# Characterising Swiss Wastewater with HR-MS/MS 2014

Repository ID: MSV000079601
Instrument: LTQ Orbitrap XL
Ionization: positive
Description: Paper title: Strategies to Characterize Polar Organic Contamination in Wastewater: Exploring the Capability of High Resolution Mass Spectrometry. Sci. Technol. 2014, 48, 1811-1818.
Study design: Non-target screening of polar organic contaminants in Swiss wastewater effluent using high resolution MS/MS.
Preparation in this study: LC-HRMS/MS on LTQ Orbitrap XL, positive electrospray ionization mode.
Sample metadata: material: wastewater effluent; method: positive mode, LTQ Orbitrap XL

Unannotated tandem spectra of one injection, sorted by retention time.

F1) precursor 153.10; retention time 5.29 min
peak_mz    Int.
---------------------
83.9448    6
92.9467    7
94.9532    5
110.8529   40
124.9462   35
134.9601   100

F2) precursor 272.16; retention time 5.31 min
peak_mz    Int.
---------------------
186.1166   8
199.0134   11
212.0607   9
212.9840   7
214.0393   6
215.9904   7
226.0603   22
227.1061   7
228.0521   9
228.9859   6
229.9818   13
237.0209   8
240.0025   5
241.8827   61
243.0227   6
243.9891   25
253.9441   100
254.9467   35

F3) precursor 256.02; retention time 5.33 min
peak_mz    Int.
---------------------
97.8695    8
129.0680   8
131.0728   22
139.0305   36
166.0415   40
167.0496   55
184.0523   10
186.9840   12
208.1953   11
210.9827   17
221.1211   11
224.0835   18
229.8116   10
238.0988   100

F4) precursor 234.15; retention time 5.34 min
peak_mz    Int.
---------------------
103.9452   5
147.0572   7
147.9133   6
159.9610   100
176.0265   4
187.9537   50
191.9260   10
205.9622   14
215.9694   54
217.0524   10

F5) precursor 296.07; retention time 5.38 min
peak_mz    Int.
---------------------
133.9827   10
135.9226   86
146.9020   7
187.9034   100
189.0151   21
189.9588   36
193.9066   60
194.8799   8
197.9104   58
201.9935   14
213.9788   16
217.9484   8
229.9364   21
231.9513   17
235.9333   75
249.9837   8
253.9210   15
277.9510   44

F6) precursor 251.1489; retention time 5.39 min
peak_mz    Int.
---------------------
192.0253   7
196.0441   4
205.9424   17
210.1427   6
216.1085   5
216.9348   6
219.9929   8
223.9679   8
233.9743   96
234.9431   100

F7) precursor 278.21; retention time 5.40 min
peak_mz    Int.
---------------------
174.9957   15
175.9729   48
176.9157   29
192.9456   60
193.9698   100
217.8664   7
232.0336   14
233.9516   8
235.0180   10
236.0685   6
247.1353   7
250.0016   7
260.0670   55
260.9489   8

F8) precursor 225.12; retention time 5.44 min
peak_mz    Int.
---------------------
138.9807   8
152.0446   5
152.9096   13
165.0042   7
169.0147   4
178.9593   16
180.9311   100
183.0169   9
188.9496   6
192.9435   5
197.0189   6
206.9401   74

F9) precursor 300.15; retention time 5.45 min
peak_mz    Int.
---------------------
138.9542   28
139.9688   100
190.9250   72
191.9639   79
192.9748   20
193.9771   57
196.8850   45
197.9145   33
200.9147   45
201.9138   46
217.0397   20
232.9530   17
234.0679   17
236.0078   19
238.9672   45
239.9811   60
281.9526   61
283.0223   20

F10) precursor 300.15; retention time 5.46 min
peak_mz    Int.
---------------------
97.0822    7
111.0630   8
112.0690   18
137.0787   16
138.0847   45
139.0929   8
140.1003   63
164.1116   10
166.0908   14
191.0999   14
192.1068   35
194.1227   17
198.0633   14
201.0407   39
202.0467   100
218.1626   13
236.1326   8
240.0742   8

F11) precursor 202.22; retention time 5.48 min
peak_mz    Int.
---------------------
142.0295   100
146.1218   7
156.0508   5
170.0922   5
173.9113   23
184.0315   34
184.9554   6
187.1527   5

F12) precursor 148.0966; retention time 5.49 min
peak_mz    Int.
---------------------
93.0833    5
93.9133    27
105.0325   80
108.0462   46
121.9063   79
131.9275   100
133.1218   42

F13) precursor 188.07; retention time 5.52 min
peak_mz    Int.
---------------------
107.0393   5
132.0641   6
145.8655   100
160.0059   45
169.9409   57
170.9886   13

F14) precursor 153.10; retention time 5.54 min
peak_mz    Int.
---------------------
64.8830    13
66.9537    10
68.9167    4
81.1170    10
84.1201    15
94.9325    37
106.9303   68
108.9532   47
110.0424   10
111.0645   32
119.0845   34
123.0529   41
123.8659   14
124.8574   100
134.9702   98
135.9633   15

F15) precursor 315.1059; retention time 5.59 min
peak_mz    Int.
---------------------
111.9621   11
112.9099   8
155.9082   32
156.9123   55
159.8396   33
160.8739   40
216.1113   5
217.9377   30
218.8542   37
249.0777   14
250.0495   100
251.9363   7
270.0565   14
272.0558   8
284.0781   5
288.1225   6
298.0363   81
298.9226   16

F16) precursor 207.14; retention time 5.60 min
peak_mz    Int.
---------------------
72.9532    12
89.0153    7
116.9160   11
130.8981   32
132.9678   10
144.8502   6
146.9590   11
149.0114   13
151.0815   13
160.9198   22
165.0104   17
174.9909   8
176.8733   6
178.9230   22
188.9257   100
191.9590   20

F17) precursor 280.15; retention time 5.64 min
peak_mz    Int.
---------------------
220.1180   4
224.1628   5
233.9418   18
235.0275   7
236.1009   9
244.0627   7
248.0525   5
250.0827   5
251.1132   27
251.9842   13
261.9465   100
262.8966   22

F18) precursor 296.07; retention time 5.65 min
peak_mz    Int.
---------------------
135.9642   20
188.0009   16
190.1050   5
194.0680   6
207.0718   5
214.0581   5
235.9151   21
236.8052   11
249.9633   22
251.1039   5
252.0364   7
252.9926   12
254.0240   10
259.8444   6
266.0776   6
267.9622   16
277.9752   100
279.0888   15

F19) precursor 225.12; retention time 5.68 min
peak_mz    Int.
---------------------
164.9259   7
168.9846   7
178.9711   11
180.9662   100
183.0298   5
196.9654   7
206.9906   71
208.0355   5

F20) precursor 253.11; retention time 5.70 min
peak_mz    Int.
---------------------
188.9613   5
193.0378   5
196.9165   8
206.9253   14
207.9234   5
209.9390   28
216.9646   6
221.0019   4
224.9606   9
234.8715   100
235.9599   14

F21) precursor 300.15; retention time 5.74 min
peak_mz    Int.
---------------------
187.9878   5
197.0957   11
197.8858   7
202.1297   11
226.0293   6
228.1184   6
238.1444   8
240.0339   8
241.0796   9
243.1939   6
253.9818   33
256.0515   11
258.1366   6
264.0908   10
268.0507   9
272.0679   24
281.9791   100
282.8981   23

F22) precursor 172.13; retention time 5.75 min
peak_mz    Int.
---------------------
87.9933    4
88.9495    11
97.9880    7
125.9585   10
126.9794   6
127.9166   17
130.0352   7
139.8394   100
141.1113   5
143.9685   18
153.9028   46
154.9214   44

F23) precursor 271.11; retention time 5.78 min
peak_mz    Int.
---------------------
180.0806   100
182.0961   24
210.0912   55

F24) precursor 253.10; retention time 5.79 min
peak_mz    Int.
---------------------
188.9447   5
192.9890   4
196.9383   7
206.9144   11
207.9628   4
209.9634   71
216.9478   8
220.9996   4
225.0225   7
234.9518   69
235.9149   100

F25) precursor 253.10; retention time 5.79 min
peak_mz    Int.
---------------------
180.0805   100
181.0884   6
182.0961   33
210.0911   52

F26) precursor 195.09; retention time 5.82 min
peak_mz    Int.
---------------------
88.9758    7
125.1105   6
132.8577   4
135.0032   13
137.0337   6
137.8762   62
148.9087   38
151.0548   9
152.9488   8
159.0188   5
162.8358   5
167.0214   18
176.9796   100
178.0454   5
179.9187   9

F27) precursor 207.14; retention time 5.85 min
peak_mz    Int.
---------------------
116.9940   11
120.9650   6
131.0147   5
133.0765   12
134.9901   10
136.9281   6
144.9686   10
146.9370   15
148.8895   27
150.9690   22
160.9347   24
163.0436   6
164.8553   22
171.0704   5
174.9956   10
179.0331   21
188.9930   100
192.0005   11

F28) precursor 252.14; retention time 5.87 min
peak_mz    Int.
---------------------
116.9390   9
117.9141   6
176.0269   7
191.9934   6
205.9134   9
207.0507   22
207.9916   4
210.0542   6
217.0464   9
219.9809   6
224.0845   6
233.9970   66
234.8726   100

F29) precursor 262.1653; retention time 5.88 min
peak_mz    Int.
---------------------
174.8765   9
218.1030   13
235.9317   5
246.0066   100
247.0105   17
249.0210   6

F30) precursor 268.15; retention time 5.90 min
peak_mz    Int.
---------------------
207.9276   11
221.9580   5
235.9943   4
250.0098   100
250.9390   30
